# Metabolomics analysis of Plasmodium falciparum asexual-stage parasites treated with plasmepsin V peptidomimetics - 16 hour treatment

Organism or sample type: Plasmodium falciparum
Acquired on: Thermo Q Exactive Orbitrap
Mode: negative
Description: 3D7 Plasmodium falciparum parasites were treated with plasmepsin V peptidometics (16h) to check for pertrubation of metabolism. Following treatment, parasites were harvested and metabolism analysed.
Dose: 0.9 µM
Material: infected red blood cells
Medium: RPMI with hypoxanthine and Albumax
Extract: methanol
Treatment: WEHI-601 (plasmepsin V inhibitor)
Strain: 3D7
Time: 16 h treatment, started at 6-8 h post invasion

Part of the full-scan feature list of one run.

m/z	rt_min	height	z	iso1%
716.790	2.98	9.9e4	-	-
188.962	2.98	8.2e4	-	-
860.383	2.98	7.8e4	-	-
633.299	2.98	7.5e4	-	-
898.713	2.98	6.0e4	-	-
122.977	3.00	9.6e4	-	-
825.229	3.00	8.7e4	-	-
732.429	3.00	7.0e4	-	-
719.096	3.00	6.9e4	-	-
686.281	3.01	1.2e5	-	-
168.962	3.01	8.4e4	-	-
381.203	3.01	6.8e4	-	-
970.691	3.03	1.3e5	-	-
1003.672	3.03	9.8e4	-	-
1071.975	3.03	8.2e4	-	-
772.248	3.05	8.7e4	-	-
906.737	3.05	8.4e4	-	-
122.953	3.05	8.0e4	-	-
1056.654	3.05	7.3e4	-	-
1037.657	3.05	5.5e4	-	-
94.981	3.06	2.5e5	-	-
188.911	3.06	1.3e5	-	-
228.895	3.06	9.2e4	-	-
188.972	3.06	9.2e4	-	-
474.314	3.06	8.4e4	-	-
228.975	3.06	6.7e4	-	-
845.730	3.06	6.5e4	-	-
100.975	3.06	6.4e4	-	-
711.437	3.06	6.3e4	-	-
825.062	3.06	6.2e4	-	-
122.984	3.06	6.0e4	-	-
652.819	3.08	1.2e5	-	-
122.958	3.08	8.5e4	-	-
1120.633	3.08	7.0e4	-	-
762.486	3.08	6.9e4	-	-
560.817	3.08	6.0e4	-	-
641.826	3.09	9.0e4	-	-
979.345	3.09	8.0e4	-	-
325.904	3.09	5.9e4	-	-
228.908	3.11	1.2e5	-	-
864.733	3.11	9.7e4	-	-
100.979	3.11	7.2e4	-	-
188.904	3.11	5.8e4	-	-
773.436	3.13	9.9e4	-	-
233.103	3.13	8.6e4	-	-
1071.976	3.13	7.5e4	-	-
758.769	3.14	1.2e5	-	-
738.112	3.14	9.7e4	-	-
1037.156	3.14	6.8e4	-	-
746.756	3.14	6.8e4	-	-
368.885	3.16	1.7e5	-	-
822.755	3.16	9.0e4	-	-
122.953	3.16	7.6e4	-	-
154.088	3.16	6.9e4	-	-
212.075	3.16	5.7e4	-	-
188.972	3.17	1.2e5	-	-
1003.670	3.17	1.1e5	-	-
694.809	3.17	9.5e4	-	-
754.420	3.17	7.2e4	3	90
100.998	3.17	6.8e4	-	-
122.983	3.17	6.7e4	-	-
853.755	3.17	5.9e4	-	-
96.988	3.19	3.2e5	-	-
125.900	3.19	8.1e4	-	-
227.167	3.19	6.0e4	-	-
420.878	3.21	7.7e4	-	-
895.371	3.22	1.3e5	-	-
1085.309	3.22	9.8e4	-	-
193.051	3.22	6.5e4	-	-
767.750	3.22	5.6e4	-	-
146.980	3.24	1.0e5	-	-
727.782	3.24	8.2e4	-	-
855.729	3.25	1.3e5	-	-
661.452	3.25	6.4e4	-	-
548.827	3.27	6.2e4	-	-
579.276	3.27	5.9e4	-	-
537.832	3.29	1.4e5	-	-
188.954	3.29	1.2e5	-	-
866.721	3.29	1.1e5	-	-
141.982	3.29	7.4e4	-	-
228.968	3.29	7.3e4	-	-
312.011	3.29	6.2e4	-	-
951.695	3.29	5.5e4	-	-
188.909	3.30	1.3e5	-	-
169.098	3.30	1.3e5	-	-
122.952	3.30	8.9e4	-	-
984.178	3.30	6.3e4	-	-
723.462	3.30	5.5e4	-	-
295.406	3.32	1.8e5	-	-
738.114	3.32	9.7e4	-	-
1003.671	3.32	9.0e4	-	-
250.036	3.32	7.8e4	-	-
100.992	3.32	6.8e4	-	-
188.925	3.33	1.3e5	-	-
792.244	3.33	9.3e4	2	76
188.917	3.33	9.3e4	-	-
557.843	3.33	9.2e4	-	-
294.938	3.33	7.2e4	-	-
724.776	3.33	6.6e4	-	-
683.818	3.33	5.8e4	-	-
122.985	3.33	5.6e4	-	-
473.859	3.35	1.4e5	-	-
508.837	3.35	7.9e4	-	-
228.893	3.35	7.2e4	-	-
700.484	3.35	6.2e4	-	-
314.919	3.37	1.1e5	-	-
769.774	3.37	9.1e4	-	-
652.790	3.37	8.5e4	-	-
966.011	3.37	8.3e4	-	-
648.119	3.37	7.7e4	-	-
702.794	3.37	7.5e4	-	-
1085.309	3.37	7.3e4	-	-
666.783	3.37	6.9e4	-	-
379.890	3.37	6.9e4	-	-
143.035	3.37	5.9e4	-	-
186.972	3.38	1.5e5	-	-
873.381	3.38	1.3e5	-	-
895.370	3.38	1.1e5	-	-
886.729	3.38	1.1e5	-	-
560.316	3.38	9.4e4	-	-
747.790	3.38	9.2e4	-	-
845.731	3.38	6.3e4	-	-
730.785	3.40	9.1e4	-	-
917.725	3.40	7.0e4	-	-
1116.639	3.40	6.4e4	-	-
105.936	3.40	5.6e4	-	-
495.842	3.41	1.0e5	-	-
580.315	3.41	8.8e4	-	-
800.774	3.45	8.7e4	-	-
115.076	3.45	7.2e4	-	-
772.749	3.45	6.1e4	-	-
188.963	3.46	8.1e4	-	-
228.908	3.48	1.0e5	-	-
557.295	3.48	8.0e4	-	-
119.050	3.48	6.4e4	-	-
547.828	3.48	5.7e4	-	-
100.979	3.49	6.9e4	-	-
303.909	3.51	1.2e5	-	-
537.385	3.53	1.0e5	2	88
722.655	3.53	8.5e4	-	-
515.331	3.56	3.1e5	-	-
524.378	3.56	2.9e5	-	-
1009.749	3.56	1.5e5	-	-
679.507	3.56	1.3e5	-	-
741.504	3.56	1.3e5	-	-
92.502	3.57	1.9e5	-	-
821.539	3.57	1.4e5	-	-
799.544	3.57	1.4e5	-	-
793.504	3.57	1.2e5	-	-
962.482	3.57	1.2e5	-	-
743.490	3.57	6.3e4	-	-
823.550	3.59	2.0e5	-	-
1012.769	3.59	1.9e5	-	-
93.063	3.59	1.6e5	-	-
943.518	3.59	1.4e5	-	-
87.505	3.59	7.0e4	-	-
715.476	3.60	2.3e5	-	-
375.224	3.60	2.0e5	-	-
767.490	3.60	1.6e5	-	-
915.481	3.60	1.5e5	-	-
225.173	3.60	8.2e4	-	-
714.479	3.62	2.8e5	-	-
693.453	3.62	2.8e5	-	-
347.229	3.62	2.5e5	-	-
467.309	3.62	2.4e5	-	-
726.516	3.62	2.3e5	-	-
986.755	3.62	2.2e5	-	-
942.510	3.63	3.5e5	-	-
707.503	3.63	3.5e5	-	-
780.484	3.63	3.2e5	-	-
778.521	3.63	2.5e5	-	-
822.534	3.63	2.5e5	-	-
536.883	3.63	2.4e5	-	-
92.725	3.63	2.1e5	-	-
670.459	3.63	1.6e5	-	-
751.534	3.63	1.2e5	-	-
709.517	3.63	9.2e4	-	-
90.397	3.63	8.9e4	-	-
93.287	3.63	8.0e4	-	-
703.459	3.65	2.6e5	-	-
359.229	3.65	2.4e5	2	42
733.513	3.65	2.3e5	-	-
87.728	3.65	1.0e5	-	-
727.461	3.65	9.8e4	-	-
98.397	3.65	9.3e4	-	-
90.285	3.66	3.6e5	-	-
90.170	3.66	3.3e5	-	-
92.504	3.66	3.2e5	-	-
89.837	3.66	3.1e5	-	-
93.063	3.66	2.6e5	-	-
87.730	3.66	2.6e5	-	-
93.176	3.66	2.4e5	-	-
92.615	3.66	1.6e5	-	-
535.876	3.66	1.3e5	-	-
881.518	3.66	1.3e5	-	-
501.314	3.66	9.7e4	-	-
727.528	3.66	7.9e4	-	-
327.180	3.68	3.4e5	-	-
87.395	3.68	2.6e5	-	-
645.452	3.68	2.6e5	-	-
489.275	3.68	1.5e5	-	-
944.527	3.68	1.4e5	-	-
568.264	3.68	1.4e5	-	-
493.336	3.68	1.2e5	-	-
907.534	3.70	3.6e5	-	-
794.525	3.70	3.0e5	-	-
402.745	3.70	2.8e5	-	-
909.551	3.70	2.7e5	-	-
1022.458	3.70	2.5e5	-	-
225.150	3.70	1.4e5	-	-
92.837	3.70	1.4e5	-	-
704.464	3.70	8.6e4	-	-
473.283	3.71	3.2e5	-	-
387.185	3.71	2.7e5	-	-
165.019	3.71	2.6e5	-	-
100.982	3.71	1.6e5	-	-
1000.478	3.71	1.3e5	-	-
87.392	3.71	1.2e5	-	-
804.482	3.73	3.2e5	-	-
872.508	3.73	2.8e5	-	-
914.479	3.73	2.8e5	-	-
415.753	3.74	3.1e5	-	-
183.012	3.74	3.0e5	-	-
380.759	3.74	2.9e5	-	-
285.222	3.77	2.8e5	-	-
295.264	3.77	2.2e5	-	-
281.233	3.77	1.7e5	-	-
309.173	3.77	1.4e5	-	-
330.252	3.77	1.2e5	-	-
637.507	3.79	3.4e5	-	-
373.169	3.79	1.5e5	-	-
294.921	3.79	1.3e5	-	-
307.228	3.80	3.0e5	-	-
327.233	3.80	1.3e5	-	-
92.067	3.82	7.6e4	-	-
301.218	3.83	2.4e5	-	-
663.522	3.83	2.3e5	-	-
122.972	3.83	1.3e5	-	-
720.498	3.85	2.8e5	-	-
299.259	3.85	2.6e5	-	-
871.591	3.85	2.5e5	-	-
726.545	3.85	2.3e5	-	-
304.237	3.85	2.0e5	-	-
894.588	3.85	1.0e5	-	-
779.581	3.86	2.8e5	1	38
225.185	3.86	2.1e5	-	-
184.960	3.86	1.1e5	-	-
294.886	3.86	1.1e5	-	-
745.560	3.88	3.6e5	-	-
248.582	3.88	2.6e5	-	-
242.221	3.88	2.6e5	-	-
278.221	3.88	2.4e5	-	-
619.587	3.88	1.9e5	-	-
208.954	3.88	1.2e5	-	-
223.028	3.88	8.4e4	-	-
283.212	3.89	3.3e5	-	-
255.285	3.89	2.9e5	-	-
255.269	3.89	2.5e5	-	-
239.060	3.89	2.1e5	-	-
293.212	3.89	1.0e5	-	-
800.507	3.91	3.4e5	-	-
823.584	3.91	2.7e5	-	-
311.223	3.91	2.1e5	-	-
632.599	3.91	2.1e5	-	-
848.518	3.91	2.0e5	-	-
867.562	3.91	2.0e5	-	-
91.288	3.91	8.6e4	-	-
124.972	3.91	8.1e4	-	-
903.545	3.92	3.1e5	-	-
724.526	3.92	2.9e5	-	-
564.537	3.92	2.9e5	-	-
269.212	3.92	2.6e5	-	-
116.935	3.92	1.8e5	-	-
100.989	3.92	9.7e4	-	-
339.218	3.92	9.5e4	-	-
817.545	3.92	8.7e4	-	-
193.051	3.92	7.6e4	-	-
225.173	3.94	9.1e4	-	-
94.068	3.94	5.7e4	-	-
271.228	3.95	1.6e5	-	-
91.177	3.97	2.5e5	-	-
90.953	3.97	2.0e5	-	-
906.563	3.97	1.6e5	-	-
277.145	3.97	1.6e5	-	-
91.064	3.97	7.6e4	-	-
712.494	3.98	3.1e5	-	-
688.495	3.98	1.7e5	-	-
239.129	3.98	1.6e5	-	-
679.506	3.98	6.5e4	-	-
700.531	4.00	2.9e5	-	-
728.563	4.00	2.6e5	-	-
725.526	4.00	2.0e5	-	-
568.268	4.00	1.7e5	-	-
753.563	4.00	1.6e5	-	-
850.525	4.00	1.5e5	-	-
690.510	4.00	1.4e5	-	-
459.327	4.00	8.5e4	-	-
872.599	4.02	1.9e5	-	-
651.379	4.02	1.6e5	-	-
221.155	4.02	1.6e5	-	-
207.139	4.02	1.4e5	-	-
99.081	4.02	7.2e4	-	-
816.543	4.03	2.4e5	-	-
194.103	4.03	2.3e5	-	-
91.177	4.03	2.2e5	-	-
928.552	4.03	1.7e5	-	-
283.316	4.03	1.6e5	-	-
315.254	4.03	8.5e4	-	-
105.056	4.03	7.8e4	-	-
129.056	4.03	7.1e4	-	-
221.082	4.05	3.2e5	-	-
702.515	4.05	1.7e5	-	-
878.541	4.05	1.2e5	-	-
926.538	4.06	3.4e5	-	-
793.552	4.06	2.6e5	-	-
358.154	4.06	2.0e5	-	-
930.570	4.06	1.9e5	-	-
90.953	4.06	1.8e5	-	-
91.288	4.06	1.1e5	-	-
115.077	4.06	8.0e4	-	-
954.571	4.06	6.4e4	-	-
727.545	4.06	6.2e4	-	-
845.645	4.08	1.6e5	-	-
213.186	4.08	1.3e5	-	-
545.271	4.08	1.2e5	-	-
91.064	4.08	6.7e4	-	-
798.491	4.09	1.7e5	-	-
546.281	4.09	1.4e5	-	-
730.542	4.09	1.4e5	-	-
804.581	4.09	1.4e5	-	-
188.968	4.09	9.9e4	-	-
599.321	4.11	3.4e5	-	-
708.411	4.11	3.3e5	-	-
206.163	4.11	2.3e5	-	-
791.596	4.11	2.1e5	-	-
601.356	4.11	1.7e5	-	-
305.122	4.11	1.6e5	-	-
524.299	4.12	3.2e5	-	-
905.559	4.12	3.1e5	-	-
840.545	4.12	2.5e5	-	-
824.505	4.12	1.7e5	-	-
597.306	4.12	7.2e4	-	-
140.984	4.12	7.1e4	-	-
90.061	4.12	6.5e4	-	-
348.888	4.12	5.9e4	-	-
254.103	4.14	1.8e5	-	-
370.333	4.14	1.7e5	-	-
313.239	4.14	1.4e5	-	-
268.083	4.14	1.2e5	-	-
932.582	4.14	1.2e5	-	-
91.289	4.14	7.4e4	-	-
571.289	4.14	6.5e4	-	-
806.562	4.14	6.0e4	-	-
927.543	4.15	1.6e5	-	-
801.511	4.15	1.3e5	-	-
188.922	4.15	1.3e5	-	-
326.307	4.15	1.2e5	-	-
952.555	4.15	1.2e5	-	-
342.139	4.15	1.1e5	-	-
270.207	4.15	7.4e4	-	-
642.488	4.15	6.1e4	-	-
871.661	4.17	2.4e5	1	48
791.601	4.17	2.1e5	-	-
280.265	4.17	2.0e5	-	-
924.521	4.17	1.6e5	-	-
335.133	4.17	1.2e5	-	-
143.035	4.17	6.4e4	-	-
249.032	4.18	1.7e5	-	-
188.911	4.18	1.0e5	-	-
241.072	4.18	9.1e4	-	-
695.469	4.20	1.2e5	-	-
235.170	4.20	1.2e5	-	-
858.528	4.20	1.2e5	-	-
823.494	4.20	1.1e5	-	-
600.354	4.21	3.4e5	-	-
765.579	4.21	2.1e5	-	-
371.125	4.21	1.2e5	-	-
856.513	4.21	5.7e4	-	-
155.108	4.21	5.6e4	-	-
401.370	4.21	5.5e4	-	-
616.475	4.23	1.2e5	-	-
528.309	4.23	1.2e5	-	-
730.393	4.23	1.2e5	-	-
1010.519	4.23	1.1e5	-	-
238.109	4.24	1.6e5	-	-
806.496	4.24	9.4e4	-	-
398.328	4.26	1.2e5	-	-
173.118	4.26	1.2e5	-	-
613.394	4.26	1.1e5	-	-
804.579	4.26	1.1e5	-	-
256.192	4.26	1.1e5	-	-
906.560	4.26	9.5e4	-	-
612.390	4.28	1.6e5	-	-
526.294	4.28	1.3e5	-	-
193.123	4.28	9.3e4	-	-
502.292	4.29	1.3e5	-	-
219.175	4.29	1.1e5	-	-
241.144	4.29	9.3e4	-	-
343.130	4.31	3.6e5	1	26
586.363	4.31	1.8e5	-	-
